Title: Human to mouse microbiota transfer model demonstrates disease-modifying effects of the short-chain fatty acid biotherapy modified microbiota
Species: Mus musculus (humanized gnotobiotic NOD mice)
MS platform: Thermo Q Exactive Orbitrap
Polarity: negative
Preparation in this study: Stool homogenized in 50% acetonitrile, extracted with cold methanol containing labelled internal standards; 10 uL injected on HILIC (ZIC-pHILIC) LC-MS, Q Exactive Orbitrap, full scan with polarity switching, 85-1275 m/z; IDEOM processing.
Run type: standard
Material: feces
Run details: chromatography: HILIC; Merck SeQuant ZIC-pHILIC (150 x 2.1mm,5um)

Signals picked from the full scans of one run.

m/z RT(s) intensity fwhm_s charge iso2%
544.883 658 3.0e4 7 - -
417.894 659 9.8e4 21 - -
121.020 659 6.6e4 6 - -
461.874 659 5.5e4 23 - -
310.955 659 3.3e4 15 - -
408.892 660 6.9e4 21 - -
442.895 660 4.8e4 24 - -
100.978 660 4.4e4 9 - -
567.837 660 4.2e4 9 - -
470.877 660 4.0e4 16 - -
225.038 660 3.7e4 8 - -
528.891 660 3.6e4 10 - -
116.035 660 3.5e4 26 - -
121.012 661 3.5e4 9 - -
506.869 662 6.4e4 24 - -
559.852 662 4.2e4 23 - -
224.017 662 3.5e4 10 - -
206.047 663 1.1e5 350 - -
130.087 663 3.5e4 24 - -
135.971 663 3.0e4 26 - -
350.161 664 4.9e4 19 - -
154.947 664 3.7e4 25 - -
129.019 664 3.5e4 69 - -
648.768 664 3.0e4 15 - -
589.910 665 4.7e4 90 - -
381.867 665 3.4e4 9 - -
100.978 666 4.2e4 11 - -
614.801 666 3.0e4 30 - -
168.066 666 3.0e4 22 - -
292.912 670 3.3e4 28 - -
524.828 671 3.6e4 10 - -
418.357 671 3.4e4 19 - -
365.874 671 3.1e4 24 - -
858.705 672 3.8e4 9 - -
345.879 672 3.8e4 21 - -
450.816 672 3.1e4 23 - -
98.025 672 3.0e4 62 - -
567.800 672 3.0e4 30 - -
183.030 673 7.3e4 18 - -
375.868 674 1.0e5 53 - -
840.697 674 9.0e4 119 - -
732.742 674 3.4e4 13 - -
355.873 675 1.5e5 156 - -
408.854 675 1.3e5 34 - -
613.799 675 5.4e4 49 - -
239.930 675 4.5e4 10 - -
320.902 675 4.1e4 29 - -
673.764 675 4.0e4 30 - -
134.973 675 3.6e4 33 - -
220.084 675 3.4e4 19 - -
501.818 675 3.0e4 41 - -
665.778 675 6.3e4 13 - -
93.045 675 5.8e4 14 - -
100.978 675 4.7e4 19 - -
746.744 675 4.4e4 24 - -
620.782 675 4.2e4 22 - -
757.738 675 3.4e4 5 - -
136.040 676 5.2e4 29 - -
584.797 676 4.6e4 7 - -
626.775 676 4.4e4 6 - -
548.819 676 3.2e4 20 - -
292.192 676 3.0e4 42 - -
598.794 677 3.8e4 36 - -
791.740 677 3.7e4 35 - -
312.393 677 3.5e4 20 - -
283.907 677 3.3e4 12 - -
168.050 678 1.1e5 260 - -
210.081 678 3.6e4 27 - -
704.759 679 3.6e4 25 - -
451.844 679 3.2e4 13 - -
874.690 679 3.0e4 22 - -
670.757 680 4.0e4 24 - -
106.041 681 7.6e4 7 - -
545.812 681 5.6e4 18 - -
626.780 681 4.0e4 27 - -
768.731 682 5.8e4 26 - -
100.994 682 4.8e4 14 - -
796.722 682 3.9e4 39 - -
611.954 682 3.6e4 76 - -
461.837 682 3.3e4 25 - -
844.721 682 3.1e4 17 - -
127.076 683 3.4e4 19 - -
420.876 683 3.2e4 13 - -
886.719 683 3.1e4 44 - -
849.703 683 3.1e4 13 - -
595.786 683 3.0e4 35 - -
668.765 684 3.2e4 42 - -
621.811 684 3.2e4 11 - -
435.847 684 3.0e4 27 - -
100.992 685 5.3e4 35 - -
637.774 685 3.4e4 29 - -
617.774 685 3.2e4 34 - -
280.904 685 3.2e4 66 - -
785.725 685 3.0e4 22 - -
618.803 686 4.3e4 23 - -
771.741 686 4.0e4 14 - -
395.854 686 3.6e4 36 - -
765.725 686 3.4e4 34 - -
398.861 687 3.0e4 11 - -
758.751 688 4.4e4 30 - -
752.737 689 5.2e4 28 - -
802.740 690 6.1e4 38 - -
147.963 690 3.0e4 14 - -
313.908 691 7.5e4 14 - -
123.989 691 7.5e4 19 - -
858.700 691 5.5e4 22 - -
185.963 691 4.3e4 15 - -
100.980 691 3.4e4 17 - -
207.945 692 8.1e4 17 - -
148.970 692 5.2e4 15 - -
273.917 692 4.6e4 19 - -
652.786 693 8.3e4 59 - -
1114.616 693 3.2e4 30 - -
379.881 694 7.7e4 16 - -
646.774 694 5.2e4 51 - -
485.847 694 4.4e4 16 - -
419.873 695 5.8e4 16 - -
734.733 695 5.2e4 149 - -
167.932 697 8.3e4 49 - -
329.088 697 7.4e4 14 - -
100.996 697 6.5e4 17 - -
696.773 698 3.7e4 45 - -
157.051 699 7.7e4 18 - -
874.692 699 3.1e4 23 - -
365.874 700 3.3e4 10 - -
743.738 701 3.2e4 37 - -
298.190 702 3.5e4 48 - -
85.029 704 1.5e5 21 - -
145.051 706 1.0e5 19 - -
1098.648 707 3.6e4 49 - -
771.739 707 3.4e4 12 - -
199.038 708 1.3e5 17 - -
163.061 708 8.8e4 20 - -
614.801 708 3.1e4 15 - -
201.035 709 5.2e4 21 - -
548.818 709 3.9e4 13 - -
100.990 711 1.1e5 5 - -
100.979 712 6.1e4 9 - -
100.996 713 5.5e4 20 - -
144.971 713 4.7e4 9 - -
239.929 713 3.7e4 16 - -
535.290 715 5.6e4 32 - -
184.061 715 3.1e4 63 - -
280.140 715 3.0e4 9 - -
414.408 715 3.8e4 14 - -
201.049 715 3.2e4 15 - -
200.054 716 1.1e5 15 - -
312.393 716 3.0e4 8 - -
255.133 717 4.5e4 11 - -
250.145 717 3.1e4 101 - -
473.956 717 3.1e4 13 - -
156.064 718 1.1e5 15 - -
539.927 719 4.7e4 15 - -
100.979 721 5.2e4 20 - -
168.973 722 3.5e4 88 - -
365.874 722 3.1e4 15 - -
337.162 722 3.0e4 14 - -
100.979 724 5.6e4 8 - -
168.066 725 3.1e4 44 - -
258.056 726 1.4e5 38 - -
202.034 726 8.2e4 17 - -
100.997 726 7.6e4 15 - -
142.051 726 5.8e4 44 - -
1036.648 726 5.8e4 133 - -
181.056 727 6.8e4 17 - -
182.044 727 4.7e4 36 - -
242.027 727 4.3e4 15 - -
880.694 727 3.0e4 17 - -
304.044 728 5.8e4 27 - -
970.679 728 4.4e4 14 - -
144.987 728 3.2e4 4 - -
264.035 729 5.2e4 15 - -
353.876 729 4.1e4 31 - -
179.035 729 3.3e4 15 - -
307.999 729 3.1e4 12 - -
257.063 731 4.6e4 35 - -
300.009 733 5.1e4 27 - -
595.787 733 3.8e4 21 - -
100.998 734 4.8e4 13 - -
179.056 734 4.2e4 16 - -
302.007 735 4.7e4 37 - -
886.719 735 3.0e4 19 - -
894.696 736 3.4e4 12 - -
381.869 736 3.0e4 8 - -
146.065 737 5.3e4 16 - -
406.858 737 4.8e4 6 - -
671.783 737 3.5e4 10 - -
515.850 737 3.0e4 18 - -
512.822 738 3.5e4 17 - -
207.953 738 3.4e4 136 - -
229.044 739 4.9e4 16 - -
752.740 739 3.4e4 7 - -
484.935 739 3.1e4 12 - -
167.044 740 6.2e4 15 - -
420.873 740 3.0e4 8 - -
143.035 741 3.7e4 29 - -
401.369 742 7.3e4 76 - -
970.685 742 3.6e4 8 - -
273.008 742 3.4e4 14 - -
378.972 743 3.3e4 20 - -
